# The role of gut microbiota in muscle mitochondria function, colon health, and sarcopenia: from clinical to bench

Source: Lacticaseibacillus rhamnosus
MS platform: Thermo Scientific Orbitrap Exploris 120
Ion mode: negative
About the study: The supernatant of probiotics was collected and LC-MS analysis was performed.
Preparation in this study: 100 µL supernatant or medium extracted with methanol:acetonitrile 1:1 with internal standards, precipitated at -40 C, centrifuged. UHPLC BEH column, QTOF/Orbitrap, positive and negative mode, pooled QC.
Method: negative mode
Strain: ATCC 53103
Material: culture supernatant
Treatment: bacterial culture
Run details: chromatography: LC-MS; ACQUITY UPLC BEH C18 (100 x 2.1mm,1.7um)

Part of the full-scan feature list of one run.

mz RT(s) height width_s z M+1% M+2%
404.1 250 1.0e5 6 - - -
791.4 250 8.6e4 3 - - -
699.3 250 7.6e4 3 - - -
457.2 250 7.4e4 13 - - -
438.7 250 6.9e4 3 - - -
559.2 250 6.2e4 3 - - -
622.3 250 6.0e4 3 - - -
443.2 250 5.6e4 11 - - -
464.2 250 5.3e4 5 - - -
368.1 250 4.0e4 4 - - -
123.1 250 3.5e4 9 - - -
634.3 250 3.5e4 4 - - -
642.3 250 1.5e6 3 1 33 5
419.1 250 7.4e5 3 - - -
345.1 250 5.8e5 4 - - -
541.2 250 5.7e5 3 - - -
349.1 250 5.3e5 3 - - -
374.2 250 4.8e5 3 - - -
179.1 250 4.7e5 17 - - -
418.2 250 3.0e5 5 - - -
370.2 250 2.9e5 3 - - -
280.1 250 2.4e5 12 - - -
799.4 250 2.3e5 7 - - -
585.2 250 2.1e5 3 - - -
399.2 250 2.1e5 3 - - -
710.8 250 2.0e5 3 1 30 -
461.2 250 1.8e5 4 - - -
565.8 250 1.4e5 3 - - -
652.8 250 1.4e5 5 - - -
711.3 250 1.2e5 3 - - -
652.3 250 1.2e5 4 - - -
691.3 250 1.2e5 3 - - -
532.2 250 1.1e5 4 - - -
355.1 250 7.2e4 7 - - -
473.7 250 6.4e4 5 - - -
318.1 250 5.3e4 3 - - -
94.0 250 5.2e4 19 - - -
455.1 250 5.1e4 11 - - -
519.7 250 4.2e4 5 - - -
593.2 250 3.5e4 3 - - -
262.1 251 1.3e6 3 - - -
244.0 251 7.0e5 3 - - -
333.1 251 6.5e5 5 - - -
182.0 251 6.2e5 3 1 8 -
398.2 251 3.9e5 4 - - -
447.2 251 2.6e5 3 - - -
539.2 251 2.5e5 4 - - -
539.7 251 1.5e5 3 - - -
505.7 251 1.3e5 4 1 33 -
528.2 251 1.3e5 3 - - -
580.2 251 1.1e5 4 - - -
343.2 251 1.1e5 4 - - -
572.8 251 1.1e5 5 - - -
624.8 251 8.4e4 9 - - -
330.1 251 8.3e4 7 - - -
916.4 251 7.1e4 6 - - -
324.1 251 6.0e4 5 - - -
138.0 251 5.2e4 17 - - -
224.1 251 4.0e4 7 - - -
733.3 251 3.6e4 5 - - -
572.2 252 1.3e6 6 1 27 16
497.1 252 1.3e6 3 1 19 8
395.1 252 6.3e5 7 1 17 -
394.1 252 6.2e5 3 - - -
660.3 252 4.3e5 3 1 24 16
405.1 252 3.6e5 5 - - -
488.2 252 2.4e5 7 - - -
659.3 252 1.6e5 4 - - -
519.2 252 1.1e5 4 - - -
506.2 252 9.4e4 4 - - -
1160.6 252 8.6e4 4 - - -
693.3 252 5.5e4 3 - - -
822.4 252 3.0e4 7 - - -
373.1 252 9.3e5 3 - - -
655.3 252 4.7e5 3 1 30 -
430.2 252 4.6e5 4 1 32 -
700.3 252 3.8e5 3 1 31 12
567.8 252 3.0e5 5 1 23 -
568.3 252 1.7e5 3 - - -
512.2 252 1.6e5 3 - - -
414.2 252 1.5e5 4 - - -
466.2 252 1.3e5 6 - - -
778.4 252 1.2e5 5 1 55 -
523.2 252 1.2e5 7 - - -
891.9 252 1.1e5 3 - - -
605.2 252 8.8e4 6 - - -
491.2 252 7.7e4 14 - - -
856.4 252 5.4e4 4 - - -
849.4 252 5.3e4 6 - - -
681.3 252 5.1e4 7 - - -
538.2 252 3.3e4 5 - - -
351.1 253 1.4e6 4 - - -
781.4 253 4.1e5 3 1 45 -
212.1 253 3.4e5 3 - - -
263.1 253 3.2e5 7 - - -
379.1 253 2.7e5 3 - - -
460.2 253 2.7e5 4 - - -
614.3 253 2.5e5 3 1 25 -
247.0 253 2.2e5 5 - - -
798.9 253 2.1e5 3 1 53 -
571.2 253 1.8e5 3 - - -
542.2 253 1.7e5 12 - - -
445.2 253 1.6e5 3 - - -
452.2 253 1.6e5 5 - - -
446.6 253 1.5e5 3 - - -
520.2 253 1.4e5 3 - - -
590.2 253 1.3e5 3 - - -
639.8 253 1.3e5 3 - - -
229.0 253 1.3e5 5 - - -
589.2 253 1.1e5 5 - - -
496.2 253 1.1e5 3 - - -
375.1 253 9.8e4 12 - - -
603.3 253 8.9e4 7 - - -
838.4 253 8.4e4 3 - - -
513.7 253 6.1e4 5 - - -
833.4 253 5.9e4 9 - - -
562.2 253 5.4e4 7 - - -
150.1 253 5.1e4 3 - - -
653.8 253 4.4e4 5 - - -
712.3 253 3.1e4 5 - - -
232.1 254 1.1e6 6 - - -
300.0 254 8.7e5 3 - - -
608.3 254 7.9e5 5 1 39 11
549.2 254 4.3e5 3 - - -
385.2 254 3.8e5 3 - - -
303.1 254 3.4e5 7 - - -
850.9 254 2.8e5 3 1 49 -
417.2 254 2.6e5 7 - - -
858.9 254 2.4e5 3 1 44 -
544.2 254 2.0e5 3 1 44 -
859.4 254 1.9e5 3 - - -
527.2 254 1.7e5 3 - - -
341.1 254 1.4e5 4 - - -
258.1 254 1.2e5 7 - - -
467.1 254 1.2e5 3 - - -
703.3 254 1.2e5 7 - - -
287.1 254 1.1e5 12 - - -
401.1 254 1.1e5 6 - - -
607.2 254 9.9e4 7 - - -
270.1 254 9.9e4 4 - - -
797.3 254 8.4e4 4 - - -
601.2 254 7.8e4 4 - - -
478.2 254 7.7e4 6 - - -
472.2 254 7.3e4 6 - - -
813.3 254 6.9e4 4 - - -
534.2 254 6.9e4 12 - - -
673.3 254 6.4e4 5 - - -
744.4 254 6.0e4 7 - - -
284.3 254 5.5e4 8 - - -
548.2 254 5.4e4 7 - - -
625.3 254 4.8e4 7 - - -
551.7 254 4.7e4 5 - - -
508.2 254 4.4e4 7 - - -
230.1 254 6.2e5 5 - - -
305.1 254 6.2e5 5 - - -
301.1 254 6.2e5 3 - - -
392.7 254 5.8e5 3 - - -
393.2 254 2.4e5 4 - - -
786.4 254 2.3e5 3 - - -
699.3 254 1.5e5 2 - - -
563.7 254 1.3e5 4 - - -
611.3 254 1.2e5 3 - - -
759.8 254 1.0e5 3 - - -
588.2 254 9.7e4 7 - - -
271.1 254 8.9e4 6 - - -
457.6 254 7.9e4 5 - - -
760.3 254 7.2e4 7 - - -
619.8 254 6.9e4 3 - - -
906.4 254 5.0e4 5 - - -
298.1 255 9.8e5 3 1 14 -
317.1 255 9.2e5 3 - - -
685.3 255 7.5e5 3 1 29 11
639.3 255 6.8e5 4 1 27 -
189.0 255 3.7e5 3 - - -
516.2 255 3.0e5 4 - - -
381.1 255 2.8e5 5 1 13 -
422.1 255 2.7e5 7 - - -
623.3 255 2.1e5 3 - - -
458.0 255 2.0e5 3 - - -
558.2 255 1.9e5 3 - - -
713.8 255 1.4e5 4 - - -
718.8 255 1.3e5 3 - - -
714.3 255 1.2e5 4 - - -
832.4 255 8.1e4 4 - - -
564.2 255 7.7e4 7 - - -
620.3 255 7.4e4 5 - - -
673.8 255 6.4e4 4 - - -
500.2 255 6.0e4 7 - - -
479.7 255 5.8e4 5 - - -
633.3 255 5.7e4 9 - - -
126.1 255 5.4e4 26 - - -
252.0 255 4.4e4 3 - - -
632.3 255 3.7e4 8 - - -
246.1 256 8.7e5 4 - - -
626.8 256 6.6e5 3 1 19 -
228.1 256 4.9e5 3 - - -
627.3 256 4.5e5 3 - - -
259.1 256 4.0e5 3 - - -
207.0 256 3.9e5 3 - - -
470.2 256 3.4e5 3 1 28 -
